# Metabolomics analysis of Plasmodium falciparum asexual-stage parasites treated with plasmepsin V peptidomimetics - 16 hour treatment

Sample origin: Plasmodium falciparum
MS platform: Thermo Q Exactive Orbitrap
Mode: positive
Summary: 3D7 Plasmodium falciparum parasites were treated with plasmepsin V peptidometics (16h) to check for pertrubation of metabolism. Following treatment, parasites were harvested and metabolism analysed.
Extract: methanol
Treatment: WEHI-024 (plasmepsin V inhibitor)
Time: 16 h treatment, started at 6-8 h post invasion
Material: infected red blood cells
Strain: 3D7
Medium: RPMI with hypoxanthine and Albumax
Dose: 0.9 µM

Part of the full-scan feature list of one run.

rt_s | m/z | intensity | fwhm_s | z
1663 | 447.915 | 2.0e5 | 13 | -
1663 | 380.875 | 1.7e5 | 8 | -
1663 | 277.199 | 1.6e5 | 25 | -
1663 | 178.123 | 1.5e5 | 13 | -
1664 | 452.358 | 2.1e5 | 7 | -
1664 | 430.887 | 2.1e5 | 19 | -
1664 | 399.250 | 1.7e5 | 16 | -
1664 | 212.164 | 1.2e5 | 18 | -
1664 | 299.220 | 9.1e4 | 7 | -
1664 | 202.143 | 5.7e4 | 8 | -
1665 | 205.086 | 3.1e5 | 7 | -
1665 | 340.420 | 2.0e5 | 6 | -
1665 | 194.154 | 1.7e5 | 21 | -
1666 | 194.117 | 3.9e5 | 32 | -
1666 | 498.341 | 2.6e5 | 10 | -
1666 | 294.206 | 2.1e5 | 25 | -
1666 | 287.221 | 2.1e5 | 14 | -
1666 | 548.865 | 2.0e5 | 7 | -
1666 | 310.745 | 2.0e5 | 8 | -
1666 | 469.338 | 1.9e5 | 7 | -
1666 | 214.180 | 1.8e5 | 12 | -
1666 | 100.109 | 1.3e5 | 6 | -
1667 | 223.096 | 3.9e5 | 28 | -
1667 | 226.180 | 3.2e5 | 21 | -
1667 | 360.181 | 2.7e5 | 4 | -
1667 | 313.143 | 2.1e5 | 11 | -
1667 | 163.075 | 1.2e5 | 13 | -
1667 | 151.096 | 9.2e4 | 11 | -
1667 | 216.231 | 7.6e4 | 13 | -
1668 | 193.142 | 3.5e5 | 17 | -
1668 | 262.164 | 2.3e5 | 9 | -
1668 | 316.284 | 2.2e5 | 4 | -
1670 | 462.850 | 3.8e5 | 21 | -
1670 | 215.175 | 3.2e5 | 9 | -
1670 | 227.084 | 1.0e5 | 12 | -
1671 | 173.081 | 3.6e5 | 9 | -
1671 | 239.161 | 3.5e5 | 6 | -
1671 | 453.429 | 3.4e5 | 12 | -
1671 | 405.198 | 2.7e5 | 25 | -
1671 | 150.026 | 7.4e4 | 22 | -
1672 | 318.899 | 3.0e5 | 14 | -
1672 | 144.982 | 2.5e5 | 18 | -
1672 | 208.169 | 2.3e5 | 10 | -
1672 | 308.279 | 1.3e5 | 15 | -
1672 | 301.141 | 1.2e5 | 15 | -
1672 | 183.078 | 1.2e5 | 15 | -
1672 | 100.075 | 6.4e4 | 6 | -
1674 | 310.242 | 3.5e5 | 5 | -
1675 | 363.289 | 3.3e5 | 9 | -
1675 | 266.232 | 3.2e5 | 24 | -
1675 | 619.478 | 2.8e5 | 10 | -
1675 | 296.917 | 2.4e5 | 11 | -
1675 | 704.501 | 1.7e5 | 10 | -
1675 | 326.281 | 1.2e5 | 5 | -
1675 | 383.216 | 1.9e5 | 31 | -
1676 | 453.597 | 2.6e5 | 10 | -
1677 | 200.074 | 1.3e5 | 6 | -
1678 | 373.232 | 3.4e5 | 12 | -
1680 | 453.088 | 2.8e5 | 6 | -
1680 | 461.855 | 1.8e5 | 7 | -
1680 | 169.876 | 1.4e5 | 25 | -
1681 | 143.117 | 3.2e5 | 15 | -
1681 | 340.829 | 1.8e5 | 6 | -
1681 | 548.866 | 1.7e5 | 6 | -
1681 | 138.091 | 1.3e5 | 14 | -
1682 | 400.243 | 3.5e5 | 24 | -
1684 | 163.133 | 3.9e5 | 21 | -
1684 | 268.190 | 1.6e5 | 9 | -
1685 | 179.106 | 1.5e5 | 8 | -
1687 | 100.109 | 2.4e5 | 29 | -
1688 | 680.451 | 2.5e5 | 24 | -
1688 | 473.378 | 2.0e5 | 12 | -
1688 | 97.684 | 1.5e5 | 33 | -
1689 | 704.502 | 3.4e5 | 12 | -
1689 | 207.158 | 1.1e5 | 9 | -
1690 | 566.427 | 3.2e5 | 9 | -
1690 | 453.600 | 3.0e5 | 8 | -
1690 | 340.692 | 1.7e5 | 7 | -
1690 | 178.123 | 1.2e5 | 9 | -
1691 | 213.178 | 1.5e5 | 15 | -
1692 | 340.092 | 3.0e5 | 12 | -
1692 | 401.263 | 2.9e5 | 8 | -
1692 | 85.189 | 1.5e5 | 35 | -
1692 | 226.180 | 1.5e5 | 14 | -
1693 | 363.289 | 1.6e5 | 7 | -
1694 | 404.232 | 3.1e5 | 29 | -
1694 | 235.136 | 1.0e5 | 6 | -
1695 | 461.855 | 3.2e5 | 8 | -
1695 | 452.359 | 3.0e5 | 23 | -
1697 | 465.336 | 2.6e5 | 16 | -
1697 | 453.087 | 1.3e5 | 6 | -
1697 | 218.154 | 1.2e5 | 8 | -
1698 | 332.257 | 2.3e5 | 8 | -
1698 | 266.233 | 1.6e5 | 6 | -
1698 | 173.081 | 9.7e4 | 6 | -
1698 | 229.144 | 9.1e4 | 9 | -
1701 | 180.102 | 6.8e4 | 6 | -
1703 | 121.072 | 1.8e5 | 57 | -
1703 | 462.355 | 1.3e5 | 7 | -
1703 | 383.216 | 1.0e5 | 9 | -
1704 | 199.169 | 9.8e4 | 21 | -
1704 | 164.107 | 3.7e4 | 6 | -
1705 | 329.005 | 1.3e5 | 14 | -
1705 | 349.264 | 7.1e4 | 19 | -
1705 | 217.180 | 6.9e4 | 13 | -
1706 | 235.136 | 7.2e4 | 9 | -
1706 | 230.247 | 6.7e4 | 4 | -
1706 | 304.248 | 6.3e4 | 6 | -
1707 | 158.096 | 8.7e4 | 14 | -
1707 | 175.123 | 7.0e4 | 5 | -
1708 | 152.070 | 9.3e4 | 9 | -
1708 | 136.075 | 7.2e4 | 9 | -
1708 | 163.123 | 6.0e4 | 12 | -
1708 | 156.102 | 3.9e4 | 3 | -
1709 | 232.127 | 7.0e4 | 13 | -
1709 | 142.122 | 3.7e4 | 9 | -
1711 | 166.050 | 9.2e4 | 71 | -
1711 | 222.112 | 5.9e4 | 16 | -
1711 | 280.162 | 5.1e4 | 37 | -
1711 | 112.050 | 4.9e4 | 17 | -
1711 | 195.065 | 4.5e4 | 10 | -
1712 | 235.118 | 1.6e5 | 24 | -
1712 | 165.066 | 1.2e5 | 26 | -
1712 | 120.055 | 1.1e5 | 16 | -
1712 | 227.151 | 6.9e4 | 74 | -
1712 | 179.064 | 5.8e4 | 12 | -
1712 | 136.062 | 5.0e4 | 25 | -
1712 | 592.831 | 4.5e4 | 8 | -
1715 | 216.133 | 8.1e4 | 17 | -
1715 | 801.812 | 4.7e4 | 13 | -
1716 | 174.128 | 4.4e4 | 13 | -
1717 | 969.274 | 4.0e4 | 9 | -
1717 | 1011.263 | 3.9e4 | 8 | -
1717 | 124.097 | 3.8e4 | 11 | -
1719 | 885.291 | 3.8e4 | 6 | -
1720 | 118.086 | 5.9e4 | 67 | -
1724 | 148.039 | 4.5e4 | 14 | -
1724 | 452.359 | 4.3e4 | 5 | -
1724 | 150.112 | 4.2e4 | 8 | -
1724 | 185.042 | 4.0e4 | 15 | -
1727 | 156.081 | 4.3e4 | 13 | -
1730 | 233.914 | 4.6e4 | 23 | -
1730 | 227.131 | 3.9e4 | 9 | -
1731 | 780.800 | 3.9e4 | 11 | -
1735 | 990.754 | 5.4e4 | 10 | -
1736 | 453.409 | 5.8e4 | 14 | -
1736 | 528.855 | 4.2e4 | 5 | -
1742 | 475.873 | 4.4e4 | 17 | -
1742 | 813.681 | 4.0e4 | 50 | -
1743 | 132.964 | 4.4e4 | 16 | -
1743 | 717.329 | 4.4e4 | 9 | -
1743 | 152.016 | 3.8e4 | 4 | -
1747 | 130.966 | 1.0e5 | 42 | -
1747 | 675.337 | 4.1e4 | 15 | -
1750 | 453.410 | 5.4e4 | 7 | -
1750 | 239.127 | 3.8e4 | 7 | -
1750 | 706.337 | 3.7e4 | 30 | -
1754 | 816.701 | 5.1e4 | 56 | -
1755 | 495.882 | 5.8e4 | 10 | -
1755 | 1011.267 | 4.4e4 | 14 | -
1758 | 340.315 | 3.9e4 | 31 | -
1766 | 759.318 | 4.6e4 | 9 | -
1768 | 517.866 | 4.8e4 | 12 | -
1770 | 1095.747 | 3.6e4 | 8 | -
1773 | 664.346 | 4.5e4 | 8 | -
1773 | 581.836 | 4.1e4 | 14 | -
1774 | 153.028 | 8.1e4 | 23 | -
1776 | 1116.732 | 4.2e4 | 9 | -
1778 | 227.130 | 4.8e4 | 7 | -
1779 | 698.790 | 4.9e4 | 26 | -
1779 | 340.191 | 4.0e4 | 13 | -
1780 | 927.284 | 4.2e4 | 11 | -
1781 | 217.180 | 4.4e4 | 4 | -
1782 | 225.196 | 8.6e4 | 54 | -
1783 | 528.855 | 4.7e4 | 6 | -
1784 | 506.873 | 7.1e4 | 10 | -
1784 | 1032.751 | 3.8e4 | 12 | -
1788 | 885.794 | 5.6e4 | 5 | -
1788 | 760.790 | 3.6e4 | 22 | -
1788 | 185.042 | 3.6e4 | 14 | -
1789 | 539.846 | 4.3e4 | 11 | -
1790 | 495.882 | 7.5e4 | 27 | -
1790 | 422.891 | 4.4e4 | 15 | -
1790 | 580.365 | 4.1e4 | 6 | -
1792 | 874.302 | 3.9e4 | 16 | -
1794 | 780.799 | 5.0e4 | 12 | -
1795 | 340.329 | 3.8e4 | 13 | -
1798 | 592.831 | 4.0e4 | 17 | -
1799 | 623.828 | 3.7e4 | 16 | -
1803 | 340.339 | 3.8e4 | 9 | -
1803 | 453.237 | 3.7e4 | 12 | -
1803 | 227.138 | 3.6e4 | 29 | -
1806 | 948.766 | 4.1e4 | 79 | -
1807 | 864.783 | 4.7e4 | 28 | -
1808 | 340.293 | 4.2e4 | 10 | -
1809 | 236.073 | 3.6e4 | 9 | -
1810 | 227.199 | 5.8e4 | 55 | -
1811 | 340.315 | 4.0e4 | 11 | -
1816 | 1116.731 | 4.5e4 | 14 | -
1817 | 453.409 | 5.7e4 | 57 | -
1817 | 759.319 | 4.7e4 | 21 | -
1817 | 622.356 | 4.4e4 | 9 | -
1817 | 340.293 | 4.1e4 | 7 | -
1817 | 1158.719 | 3.8e4 | 34 | -
1820 | 623.828 | 4.5e4 | 7 | -
1821 | 340.191 | 5.4e4 | 25 | 2
1821 | 706.337 | 4.2e4 | 20 | -
1821 | 227.138 | 4.1e4 | 24 | -
1821 | 1032.750 | 3.9e4 | 32 | -
1826 | 362.741 | 4.6e4 | 7 | -
1826 | 1053.758 | 4.4e4 | 7 | -
1826 | 698.792 | 3.8e4 | 5 | -
1828 | 664.347 | 4.1e4 | 9 | -
1829 | 387.248 | 4.0e4 | 7 | -
1829 | 1095.745 | 3.6e4 | 7 | -
1831 | 748.328 | 4.6e4 | 24 | -
1831 | 528.855 | 4.1e4 | 16 | -
1833 | 916.292 | 4.2e4 | 18 | -
1835 | 340.327 | 4.1e4 | 12 | 2
1836 | 198.128 | 1.6e5 | 32 | 1
1836 | 466.842 | 6.3e4 | 13 | -
1836 | 969.273 | 4.2e4 | 16 | -
1836 | 196.133 | 3.7e4 | 6 | -
1836 | 499.828 | 3.6e4 | 6 | -
1838 | 495.882 | 7.2e4 | 14 | -
1838 | 927.285 | 4.9e4 | 14 | -
1839 | 612.835 | 6.0e4 | 29 | -
1839 | 340.338 | 4.3e4 | 21 | -
1840 | 435.854 | 4.9e4 | 9 | -
1840 | 686.328 | 3.6e4 | 6 | -
1842 | 163.075 | 4.1e4 | 4 | -
1842 | 517.865 | 4.1e4 | 22 | -
1842 | 940.777 | 3.9e4 | 14 | -
1843 | 958.283 | 3.7e4 | 9 | -
1844 | 1200.713 | 4.2e4 | 18 | -
1845 | 675.336 | 4.0e4 | 22 | -
1846 | 340.328 | 5.1e4 | 17 | -
1848 | 1242.702 | 4.2e4 | 11 | -
1849 | 706.338 | 4.4e4 | 10 | -
1849 | 539.847 | 4.2e4 | 14 | -
1851 | 1158.719 | 4.1e4 | 7 | -
1852 | 833.784 | 5.0e4 | 12 | -
1852 | 969.776 | 3.8e4 | 23 | -
1853 | 559.856 | 6.5e4 | 43 | -
1853 | 581.837 | 4.9e4 | 14 | -
1853 | 453.236 | 3.6e4 | 7 | -
1854 | 874.301 | 5.5e4 | 4 | -
1854 | 780.800 | 4.7e4 | 43 | -
1854 | 1125.746 | 4.4e4 | 15 | -
1858 | 340.203 | 4.9e4 | 32 | -
1858 | 1189.719 | 4.5e4 | 29 | -
1858 | 453.256 | 4.1e4 | 17 | -
1859 | 927.783 | 3.6e4 | 34 | -
1862 | 592.830 | 4.2e4 | 18 | -
1865 | 612.835 | 6.0e4 | 17 | -
1866 | 896.280 | 3.8e4 | 6 | -
1868 | 163.075 | 4.3e4 | 9 | -
1868 | 352.754 | 3.7e4 | 6 | -
1875 | 1200.711 | 3.7e4 | 16 | -
1875 | 1011.267 | 5.9e4 | 15 | -
1875 | 614.809 | 4.9e4 | 20 | -
1876 | 227.199 | 5.0e4 | 11 | -
1877 | 1043.739 | 3.7e4 | 7 | -
1878 | 938.274 | 4.3e4 | 9 | -
1879 | 466.842 | 5.9e4 | 32 | -
1884 | 227.151 | 4.9e4 | 86 | -
1884 | 698.790 | 4.6e4 | 16 | -
1884 | 1231.708 | 3.7e4 | 15 | -
1886 | 1095.248 | 3.6e4 | 10 | -
1889 | 948.766 | 5.1e4 | 23 | -
1889 | 698.542 | 4.4e4 | 7 | -
1889 | 1032.089 | 3.8e4 | 13 | -
1890 | 340.339 | 4.0e4 | 6 | -
1890 | 340.203 | 3.7e4 | 8 | -
1891 | 340.191 | 5.3e4 | 20 | -
1891 | 227.138 | 4.3e4 | 5 | -
1891 | 241.154 | 4.2e4 | 7 | -
1891 | 706.338 | 4.1e4 | 7 | -
1891 | 342.265 | 3.9e4 | 13 | -
1893 | 499.828 | 4.9e4 | 6 | -
1893 | 1012.738 | 4.1e4 | 5 | -
1894 | 1074.737 | 6.0e4 | 29 | -
1894 | 1147.730 | 5.1e4 | 13 | -
1894 | 843.801 | 4.1e4 | 17 | -
1894 | 958.282 | 4.1e4 | 10 | -
1895 | 706.839 | 4.4e4 | 16 | -
1897 | 340.179 | 5.5e4 | 6 | -
1897 | 227.199 | 5.4e4 | 16 | -
1897 | 748.328 | 4.4e4 | 19 | -
1897 | 227.132 | 3.7e4 | 5 | -
1898 | 227.212 | 3.6e4 | 11 | -
1899 | 435.855 | 4.6e4 | 14 | -
1899 | 948.770 | 4.3e4 | 10 | -
1899 | 340.315 | 4.1e4 | 23 | -
1899 | 475.872 | 3.9e4 | 13 | -
1899 | 1000.774 | 3.9e4 | 16 | -
1902 | 864.782 | 5.5e4 | 27 | -
1902 | 1011.763 | 4.0e4 | 10 | -
1904 | 227.151 | 4.4e4 | 10 | -
1906 | 495.882 | 6.4e4 | 15 | -
1913 | 664.346 | 4.3e4 | 6 | -
1914 | 927.783 | 4.2e4 | 12 | -
